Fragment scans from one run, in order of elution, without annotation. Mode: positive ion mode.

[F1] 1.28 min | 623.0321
269.9213 5
289.9288 6
331.9429 12
333.9390 4
351.9494 8
353.9455 5
393.9619 20
413.9704 12
415.9648 12
455.9822 18
457.9771 6
475.9896 19
477.9852 34
478.9846 5
540.0043 84
541.0060 11
558.0150 29
623.0319 100

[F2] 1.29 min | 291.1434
93.0358 11
105.0398 8
108.0540 6
121.0722 6
132.9001 7
133.0742 9
135.0528 6
137.1037 6
143.0624 7
145.0769 18
147.0534 11
155.0562 7
157.0744 11
163.0875 7
168.0766 6
211.0121 6
237.8874 6
291.1430 100

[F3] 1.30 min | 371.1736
95.0523 10
143.0584 8
147.0925 7
157.0758 9
159.0891 9
163.0841 7
171.0930 7
177.0668 10
229.9061 7
247.9172 11
269.9253 6
270.9579 7
271.9102 6
341.1596 8
355.9401 7
369.1558 7
369.1977 7
371.1723 100

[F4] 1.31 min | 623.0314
289.9303 5
290.9122 4
329.9474 4
331.9418 8
351.9501 8
393.9630 16
395.9581 4
413.9701 13
415.9651 11
455.9815 14
457.9788 4
475.9891 18
477.9845 30
540.0036 84
541.0073 11
558.0145 27
623.0317 100

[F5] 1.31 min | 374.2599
93.0371 18
100.9382 16
105.0372 17
119.0549 36
121.0697 29
133.0712 19
157.0751 19
164.9924 35
199.0887 20
203.0857 16
215.1212 19
297.9790 31
327.1458 26
331.1807 17
356.2444 24
372.1795 32
372.2430 18
374.2592 100

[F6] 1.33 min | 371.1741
91.0208 6
109.0328 7
121.0718 9
130.0479 6
145.0757 7
151.0489 8
157.0783 8
175.0876 9
229.9044 7
247.9174 6
297.9794 10
313.1297 10
327.1465 10
343.1860 9
355.1733 10
355.9445 9
369.1649 13
371.1738 100

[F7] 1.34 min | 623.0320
289.9298 6
290.9134 4
331.9426 9
351.9499 7
353.9443 4
373.9557 4
393.9635 20
413.9710 11
415.9654 11
455.9825 16
457.9803 4
475.9883 18
477.9851 32
478.9845 4
540.0038 82
541.0073 9
558.0154 25
623.0317 100

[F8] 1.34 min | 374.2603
105.0366 33
120.9464 33
133.0732 24
147.0909 29
149.0671 27
159.0904 27
173.0754 26
173.1066 26
203.0483 31
209.1113 29
211.1274 30
297.9806 44
327.1447 26
355.1755 32
356.2499 28
372.1791 37
372.2400 25
374.2604 100

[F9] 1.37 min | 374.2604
95.0518 56
100.9380 58
105.0363 56
119.0544 71
121.0737 54
123.0505 59
135.0509 71
145.0761 98
147.0549 59
157.0750 57
159.0908 52
211.1294 86
247.9155 97
327.1558 65
355.9425 71
356.1793 56
372.1795 100
372.2502 60

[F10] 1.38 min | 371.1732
100.9378 9
129.0409 9
145.0709 12
149.0678 12
157.0747 8
161.0699 9
247.9167 8
275.1095 11
311.9363 8
313.1295 10
313.9327 8
327.1440 17
341.1604 11
355.1454 8
355.1786 14
355.9416 12
369.1566 33
371.1730 100

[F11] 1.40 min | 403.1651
135.0515 5
147.0535 5
157.0762 4
161.0370 4
245.0638 6
257.0619 10
271.0753 6
329.1206 6
355.1370 4
359.1718 4
369.1569 100
370.1620 14
371.1394 4
373.1518 5
385.1880 6
401.1866 5
401.2282 4
403.1666 14

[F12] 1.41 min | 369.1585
81.0342 23
95.0148 28
105.0380 24
107.0538 40
109.0687 31
119.0564 55
123.0527 26
131.0580 40
135.0511 34
135.0864 22
145.0757 35
151.0492 24
153.0652 22
159.0902 30
171.0918 33
179.0850 28
353.1595 28
369.1602 100

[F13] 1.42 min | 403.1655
115.9272 4
123.0144 4
149.0300 4
161.0694 4
163.0494 4
245.0603 4
252.9182 4
257.0642 7
289.1279 4
343.1421 4
357.1230 5
369.1573 100
370.1674 13
371.1384 5
371.1746 6
373.1591 4
401.1826 6
403.1632 16

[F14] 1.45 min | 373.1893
100.9393 7
143.0565 9
157.0752 8
243.9206 7
247.1195 7
247.9171 11
275.1103 19
276.1140 8
311.9321 7
315.1440 9
317.1220 7
327.1450 12
341.1605 9
343.1790 8
355.1734 7
357.1972 7
371.1733 43
373.1890 100

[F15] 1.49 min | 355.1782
81.0346 7
105.0394 6
119.0575 9
129.0376 4
131.0580 10
137.0688 4
143.0591 6
145.0781 5
147.0150 4
147.0925 4
153.0676 4
167.0580 4
173.0719 5
177.0590 4
189.0699 4
201.1076 4
339.1809 5
355.1801 100

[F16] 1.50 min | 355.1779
91.0203 6
98.9715 5
105.0368 5
119.0550 8
121.0358 9
125.0644 5
131.0550 6
133.0742 9
145.0748 8
147.0889 9
149.0694 5
153.0667 6
159.0569 7
161.0683 7
169.0824 6
171.0958 5
353.1729 10
355.1775 100

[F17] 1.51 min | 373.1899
105.0374 6
145.0768 8
157.0776 13
171.0947 7
181.0759 6
203.0488 6
226.1466 6
247.9163 7
259.1119 8
273.1311 7
275.1118 10
297.9730 8
299.1513 7
331.9396 6
355.1791 11
356.1828 6
371.1755 47
373.1900 100

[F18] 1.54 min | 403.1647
131.0581 6
205.0310 5
219.0471 7
231.0439 7
257.0541 6
291.1044 28
301.0953 7
357.1180 8
369.1578 100
370.1587 15
371.1383 9
371.1715 10
385.1958 6
387.1721 8
401.1458 9
401.1839 7
401.2203 9
403.1658 15

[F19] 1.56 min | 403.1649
105.0374 6
145.0753 14
149.0334 8
219.0447 8
231.0417 16
257.0628 8
259.1182 7
291.1086 17
329.1632 7
353.1592 7
359.1749 10
369.1581 100
371.1384 8
373.1484 13
387.1676 14
401.1486 8
401.1888 13
403.1660 21

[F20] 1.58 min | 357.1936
105.0376 5
131.0564 3
143.0578 3
145.0750 2
169.0772 4
171.0923 2
185.1100 3
197.1097 2
215.0904 2
223.1272 2
225.1424 3
253.1742 2
257.0535 2
339.1873 6
340.1805 3
355.1770 10
355.2130 4
357.1943 100

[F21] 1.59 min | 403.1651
105.0384 9
131.0562 11
145.0750 13
203.0517 11
203.0859 12
231.0459 9
257.0620 12
287.1095 10
291.1069 17
303.1117 13
353.1620 22
369.1577 100
370.1599 12
371.1383 12
371.1721 11
372.1388 10
401.1851 33
403.1661 28

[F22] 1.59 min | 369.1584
107.0536 5
117.0382 3
119.0543 4
121.0718 4
131.0557 4
133.0708 6
143.0584 4
149.0685 4
163.0853 4
171.0926 4
185.0719 4
241.1373 4
247.9149 4
285.9328 5
353.1597 4
355.9402 4
367.1436 15
369.1576 100

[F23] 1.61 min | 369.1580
93.0350 6
105.0375 5
109.0326 3
111.0489 4
119.0545 8
123.0501 6
133.0712 4
135.0923 3
145.0727 4
149.0680 6
153.0654 3
157.0759 4
195.0933 3
207.0834 4
247.9157 4
331.9399 3
367.1436 4
369.1577 100

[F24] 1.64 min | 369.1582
91.0186 5
95.0526 7
109.0327 8
111.0478 5
117.0437 6
131.0561 8
133.0744 6
145.0719 7
151.0508 6
153.0683 6
157.0769 6
159.0925 8
161.0710 8
166.0711 6
177.0681 5
185.1082 6
309.9421 8
369.1577 100

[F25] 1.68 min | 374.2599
93.0357 11
105.0366 15
119.0564 10
121.0715 11
133.0719 12
145.0737 14
149.0701 8
157.0745 8
159.0549 9
161.0713 11
163.0515 11
166.0625 10
169.0773 9
177.0674 12
189.0712 13
191.0845 8
372.1793 13
374.2609 100

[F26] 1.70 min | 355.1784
133.0733 8
134.0757 3
151.0502 3
153.0667 4
169.0778 5
171.0924 4
173.0724 4
173.1072 4
175.0545 4
175.0872 5
187.1285 3
189.1027 3
194.0842 4
225.1057 3
275.1093 4
353.1607 3
353.2023 4
355.1794 100

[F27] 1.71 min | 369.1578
105.0382 3
119.0540 2
131.0585 3
135.0520 4
145.0786 2
147.0904 2
149.0717 2
151.0860 2
153.0633 3
159.0536 2
159.0926 3
173.0781 2
173.1071 2
229.9072 2
313.9280 3
353.1681 2
355.9450 4
369.1577 100

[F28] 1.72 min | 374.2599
93.0357 12
95.0520 10
105.0376 12
107.0531 10
119.0547 12
121.0710 17
133.0718 18
145.0749 18
147.0899 9
159.0903 10
161.0720 11
166.0600 8
177.0676 13
189.0683 9
191.0855 10
301.1286 8
372.1790 8
374.2595 100

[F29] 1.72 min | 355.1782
91.0208 6
105.0385 6
107.0530 9
119.0535 7
121.0360 5
123.0863 5
135.0523 7
145.0731 6
148.0985 4
149.0733 10
153.0654 6
157.0822 6
159.0882 7
187.0912 5
265.0944 5
297.1666 5
339.1786 5
355.1779 100

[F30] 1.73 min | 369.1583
91.0191 2
93.0363 2
105.0361 2
119.0567 3
121.0709 2
123.0513 4
125.0697 2
131.0570 3
145.0747 2
147.0903 2
149.0702 3
149.1042 2
153.0651 2
156.0672 2
161.0731 2
171.0910 3
177.0652 2
369.1577 100

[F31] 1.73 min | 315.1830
91.0196 47
95.0506 50
105.0378 90
107.0539 87
119.0550 84
121.0709 62
131.0569 57
133.0725 74
135.0524 52
143.0579 66
145.0731 75
149.0692 50
157.0771 73
159.0918 50
161.0713 100
169.0773 46
171.0907 80
183.0941 53

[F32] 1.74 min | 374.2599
91.0187 14
93.0346 14
105.0366 12
107.0544 12
121.0724 13
133.0721 14
143.0597 21
145.0735 25
147.0887 14
149.0669 11
161.0719 14
163.0527 21
165.0662 11
177.0668 13
185.0757 12
189.0679 13
372.1771 24
374.2599 100

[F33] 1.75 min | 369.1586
100.9385 3
105.0347 5
109.0330 5
119.0562 5
121.0332 4
123.0511 3
133.0739 4
137.0671 3
147.0908 5
159.0543 4
171.0936 3
175.0890 4
177.0653 3
189.0670 4
211.0582 3
221.1228 4
247.9186 5
369.1566 100

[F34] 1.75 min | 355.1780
93.0374 13
95.0520 11
117.0401 9
130.0446 11
133.0727 8
134.0044 9
135.0513 8
145.0720 16
153.0649 11
161.0723 8
175.0900 10
192.0725 10
197.1101 10
209.0618 9
211.1309 8
339.1849 9
353.1962 11
355.1796 100

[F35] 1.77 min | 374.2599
105.0365 15
121.0344 15
121.0714 24
130.9719 12
133.0712 12
145.0736 25
147.0537 11
157.0729 10
159.0902 12
163.0503 17
169.0768 18
173.0693 11
209.1105 13
301.1294 14
301.1635 13
355.1813 10
372.1782 19
374.2608 100

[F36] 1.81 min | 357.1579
93.0363 7
105.0370 5
107.0555 3
119.0555 9
123.0498 4
131.0563 3
133.0372 6
133.0730 6
134.0053 4
149.0703 4
157.0750 4
159.0940 3
173.0781 3
203.0460 4
275.1135 9
355.1779 25
355.2137 6
357.1581 100

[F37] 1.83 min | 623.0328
269.9214 4
289.9304 5
290.9154 4
331.9420 9
333.9377 3
351.9501 6
393.9626 17
395.9614 4
413.9688 10
415.9651 11
455.9823 15
457.9783 5
475.9896 16
477.9854 31
540.0039 82
541.0075 9
558.0156 27
623.0320 100

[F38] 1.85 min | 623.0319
289.9295 6
291.9262 4
331.9417 10
351.9504 7
353.9462 4
393.9638 17
413.9706 11
415.9651 12
455.9831 18
457.9772 5
475.9893 19
477.9851 33
540.0039 78
541.0068 9
558.0147 28
623.0317 100

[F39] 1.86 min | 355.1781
95.0499 6
105.0369 6
107.0545 15
119.0161 5
121.0714 9
123.0506 8
145.0741 5
149.0707 5
157.0753 7
159.0896 9
173.1081 5
177.0665 8
197.1063 5
201.1060 6
215.1604 5
275.1100 9
299.1912 5
355.1771 100

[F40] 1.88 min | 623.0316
269.9214 4
289.9293 6
311.9352 4
331.9421 8
333.9385 4
351.9494 6
353.9446 5
393.9626 19
413.9700 12
415.9651 10
455.9825 16
457.9776 6
475.9897 17
477.9851 31
540.0035 84
541.0070 9
558.0145 29
623.0319 100

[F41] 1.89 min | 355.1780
105.0362 5
107.0527 9
109.0300 4
121.0683 4
125.0315 5
125.0660 6
133.0720 7
134.0062 4
145.0751 4
147.0525 5
159.0570 4
167.0619 4
171.0926 5
173.1084 4
187.1279 5
215.0521 4
337.1664 5
355.1791 100

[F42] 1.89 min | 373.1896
143.0595 4
169.0782 4
226.0828 5
247.9179 6
287.1168 8
301.1325 7
301.1630 6
309.1285 4
327.1434 18
327.1873 4
329.1617 5
341.1586 11
343.1473 4
344.1418 5
355.1777 13
357.1895 6
371.1735 36
373.1891 100

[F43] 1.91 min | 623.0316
269.9211 4
287.9339 4
289.9291 6
331.9420 11
351.9501 8
353.9453 4
393.9622 18
413.9699 12
415.9658 12
455.9823 18
457.9784 6
475.9886 20
477.9843 32
478.9843 4
540.0040 88
541.0051 10
558.0153 29
623.0320 100

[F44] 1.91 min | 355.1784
107.0523 9
109.0329 5
119.0538 7
121.0716 6
125.0662 4
143.0575 5
147.0540 6
147.0883 5
149.0654 4
153.0647 6
160.0874 4
173.1118 4
183.0956 4
191.0503 5
197.1150 4
219.0660 4
329.1655 5
355.1780 100

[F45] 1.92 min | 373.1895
58.9210 7
91.0220 7
107.0518 6
121.0699 6
131.0565 6
133.0738 7
157.0791 9
247.9112 10
271.9169 6
287.1095 10
301.1270 10
301.1663 10
327.1446 28
341.1606 20
345.1968 6
356.2517 7
371.1726 47
373.1898 100

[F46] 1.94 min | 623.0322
269.9219 4
289.9298 5
331.9433 10
351.9488 7
353.9464 4
393.9622 18
395.9595 4
413.9706 11
415.9649 11
455.9816 15
457.9781 4
475.9893 18
477.9850 30
478.9832 4
540.0037 85
541.0056 9
558.0153 27
623.0316 100

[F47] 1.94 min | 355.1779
79.0187 7
91.0202 6
105.0383 8
107.0537 11
121.0723 8
145.0750 6
147.0897 8
149.0706 9
157.0754 10
159.0518 7
159.0908 11
161.0717 8
161.1108 6
175.0881 7
178.1090 6
183.0940 7
353.1616 11
355.1782 100

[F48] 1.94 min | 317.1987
105.0377 97
107.0534 65
119.0557 81
121.0716 74
131.0563 83
133.0732 100
143.0579 52
145.0745 96
147.0902 67
149.0696 65
157.0753 75
159.0921 63
161.0706 85
163.0870 57
171.0929 61
175.0890 71
183.0935 57
197.1119 60

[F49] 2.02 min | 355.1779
95.0509 5
97.0328 4
107.0533 8
119.0540 4
121.0336 5
121.0713 7
131.0576 4
133.0730 7
147.0898 7
149.0683 7
151.0843 6
153.0654 9
157.0765 4
161.0709 5
173.1101 4
175.0898 5
353.1663 5
355.1769 100

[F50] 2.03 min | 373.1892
84.9928 21
105.0379 8
129.0435 6
161.0728 8
247.9154 8
287.1119 100
288.1126 10
297.1924 6
301.1270 6
301.1589 6
315.1453 11
327.1491 7
353.1627 8
355.1779 10
357.1863 6
371.1738 56
371.2569 6
373.1889 92

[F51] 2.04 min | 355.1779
95.0139 3
95.0515 2
105.0385 4
107.0537 2
119.0555 4
121.0707 2
133.0712 2
143.0568 2
145.0732 2
147.0527 2
147.0869 3
153.0643 2
157.0767 2
161.0751 2
171.0921 3
269.1728 2
353.1964 2
355.1777 100

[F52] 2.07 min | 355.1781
91.0173 1
93.0367 3
95.0153 2
95.0528 2
105.0389 3
109.0322 2
119.0538 5
121.0710 1
131.0578 3
133.0714 2
151.0842 1
153.0663 1
157.0772 2
169.0735 2
181.0756 2
268.1429 2
353.1541 2
355.1781 100

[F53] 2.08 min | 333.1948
105.0377 86
107.0533 75
119.0553 80
121.0712 47
131.0569 67
133.0726 60
135.0524 68
143.0583 75
145.0744 75
149.0693 52
157.0753 100
159.0916 61
161.0705 48
169.0771 73
171.0925 67
183.0943 61
195.0948 47
209.1124 82

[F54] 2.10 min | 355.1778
93.0367 2
105.0383 4
109.0333 3
109.0693 4
119.0557 2
131.0572 5
133.0726 5
135.0142 2
137.0692 3
153.0672 3
159.0940 3
161.0678 2
170.0847 2
173.0713 2
173.1065 2
175.0889 3
339.1806 2
355.1774 100

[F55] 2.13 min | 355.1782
105.0367 4
107.0535 6
109.0716 3
119.0547 6
121.0699 4
125.0636 4
133.0744 4
135.0890 3
137.0660 3
147.0513 4
157.0754 10
159.0906 5
171.0956 4
177.0686 3
189.0656 5
215.1237 3
353.1655 4
355.1772 100

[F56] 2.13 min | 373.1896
107.0532 9
121.0717 9
133.0716 7
145.0746 13
157.0733 8
169.0744 9
177.0680 13
189.0703 6
211.1311 10
237.1468 6
247.9120 7
301.1245 12
315.1398 6
355.1765 7
356.2455 20
357.2541 6
371.1744 20
373.1898 100

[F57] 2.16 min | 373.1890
81.0335 6
107.0547 8
119.0574 7
121.0720 6
133.0721 8
145.0742 6
157.0753 9
185.1093 7
223.1269 6
287.1111 6
296.1242 10
301.1243 7
301.1677 10
331.9405 6
356.2500 21
357.2526 6
371.1728 38
373.1882 100

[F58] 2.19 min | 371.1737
105.0359 7
107.0536 9
120.9471 8
123.0504 6
133.0724 7
143.0552 10
151.0489 7
175.0878 7
183.0945 7
198.0809 9
247.9197 8
311.9338 8
329.1561 8
331.9379 7
341.1628 6
355.9448 17
369.1556 6
371.1730 100

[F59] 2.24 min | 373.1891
105.0382 6
119.0547 7
121.0743 6
163.0528 6
217.1025 8
247.9149 7
271.9119 6
299.1496 6
301.1621 11
327.1433 27
331.9415 9
341.1640 19
343.1757 9
355.1782 8
355.9463 6
356.2491 9
371.1743 61
373.1884 100

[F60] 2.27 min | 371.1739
81.0330 13
107.0190 10
109.0324 10
119.0552 12
121.0713 12
131.0555 11
133.0727 13
145.0764 11
147.0903 11
161.0721 16
163.0511 11
173.1082 16
327.1435 12
341.1621 14
354.1703 28
356.2480 10
369.1601 12
371.1739 100

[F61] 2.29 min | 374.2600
81.0338 7
93.0354 9
105.0370 13
107.0539 10
121.0716 12
131.0562 8
133.0728 13
143.0580 7
145.0738 9
147.0896 9
157.0755 13
161.0706 7
163.0503 9
177.0672 10
180.0771 7
189.0685 11
356.2501 8
374.2596 100

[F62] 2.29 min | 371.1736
81.0337 12
93.0355 23
95.0525 12
107.0528 13
119.0555 28
121.0719 17
133.0732 19
135.0527 15
143.0563 12
145.0744 13
147.0910 12
157.0758 20
159.0927 13
171.0930 17
177.0680 15
189.0697 12
356.2462 13
371.1743 100

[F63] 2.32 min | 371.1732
105.0372 7
107.0554 6
121.0718 12
133.0712 15
135.0520 8
145.0740 9
147.0885 5
149.0703 6
157.0752 10
159.0550 5
159.0914 11
161.0708 8
169.0788 6
177.0686 6
189.0683 6
207.1027 5
223.1282 8
371.1728 100

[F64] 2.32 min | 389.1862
95.0535 5
107.0550 5
119.0557 8
133.0739 5
135.0877 5
143.0574 5
157.0735 4
161.0709 6
163.0461 7
203.0463 35
227.0461 4
275.1108 100
276.1146 16
301.1233 4
339.1830 7
371.1735 10
387.1715 18
389.1858 64

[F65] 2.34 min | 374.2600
93.0360 13
95.0532 11
107.0537 10
121.0345 11
121.0712 9
123.0864 9
133.0742 19
145.0741 12
147.0520 18
149.0714 13
157.0782 10
161.0733 10
169.0779 12
173.1082 14
175.0535 9
185.1125 10
372.1742 23
374.2592 100

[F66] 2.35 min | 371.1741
105.0371 5
133.0710 6
135.0147 4
138.9592 4
145.0733 4
146.0767 4
147.0527 5
147.0888 5
161.0751 4
171.0957 4
247.9160 7
288.9167 3
327.1425 4
341.1620 4
355.1778 5
355.9449 6
369.1540 7
371.1736 100

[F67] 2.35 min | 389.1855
143.0575 7
149.0659 6
169.0777 7
183.0969 6
203.0465 25
275.1112 80
276.1158 14
301.1275 9
331.1417 6
339.1846 7
343.1710 7
357.1598 10
358.1638 6
371.1725 9
373.1939 9
387.1691 26
387.2074 19
389.1849 100

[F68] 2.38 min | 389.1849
107.0536 9
131.0580 10
145.0749 9
147.0552 9
169.0753 9
173.0721 10
203.0480 16
275.1103 43
327.1401 10
341.1272 11
343.1714 9
354.2378 13
355.1786 10
371.1767 22
373.1875 9
387.1684 54
387.2050 35
389.1848 100

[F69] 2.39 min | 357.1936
105.0385 12
109.0685 11
119.0563 8
133.0731 11
143.0557 9
149.0676 8
159.0898 8
161.0726 9
169.0762 9
171.0942 9
173.0729 8
189.1056 7
197.1106 9
209.1119 7
341.2015 9
355.1786 68
355.2134 14
357.1933 100

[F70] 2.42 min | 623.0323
269.9210 4
289.9294 6
290.9129 4
331.9423 10
351.9498 8
353.9453 4
393.9628 20
413.9705 12
415.9657 10
455.9818 14
457.9771 5
475.9887 18
477.9853 31
540.0038 87
541.0067 9
558.0152 27
559.0186 4
623.0316 100

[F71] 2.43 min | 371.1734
93.0342 4
100.9388 4
107.0518 4
119.0544 10
157.0746 4
189.0665 5
203.0485 7
247.9172 4
271.9164 5
311.1545 4
315.1454 4
325.1300 8
327.1421 7
331.9463 5
341.1572 6
343.1811 6
369.1591 17
371.1728 100

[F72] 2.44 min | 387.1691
145.0730 13
173.0727 14
188.0201 15
203.0471 100
203.0833 14
204.0499 15
245.0974 19
273.0955 15
325.1298 67
339.1367 15
341.1278 16
355.1395 14
367.1441 21
372.1758 14
385.1528 17
385.1892 70
385.2801 13
387.1679 89

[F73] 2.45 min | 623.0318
269.9213 5
289.9295 7
290.9131 4
331.9427 11
351.9499 8
353.9444 4
393.9623 20
413.9699 13
415.9647 12
455.9819 18
457.9774 6
475.9894 20
477.9843 34
478.9842 4
540.0029 91
541.0053 12
558.0137 31
623.0320 100

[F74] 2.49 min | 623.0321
289.9296 4
331.9425 9
351.9506 6
393.9621 17
413.9682 9
415.9656 10
455.9828 14
457.9782 5
475.9885 18
477.9845 26
540.0042 78
541.0070 8
558.0156 25
623.0317 100

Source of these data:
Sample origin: Sarcophyton trocheliophorum
MS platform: maXis
Study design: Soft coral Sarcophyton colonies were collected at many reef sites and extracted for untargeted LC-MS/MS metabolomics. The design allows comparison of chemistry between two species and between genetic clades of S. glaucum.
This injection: material: soft coral tissue, dried; latitude and longitude as deposited: 7.18 N, 134.36 E; method: C18 reverse phase, ESI positive, maXis; extract: dichloromethane-methanol (1:1)
Dataset: Sarcophyton coral samples from Palau
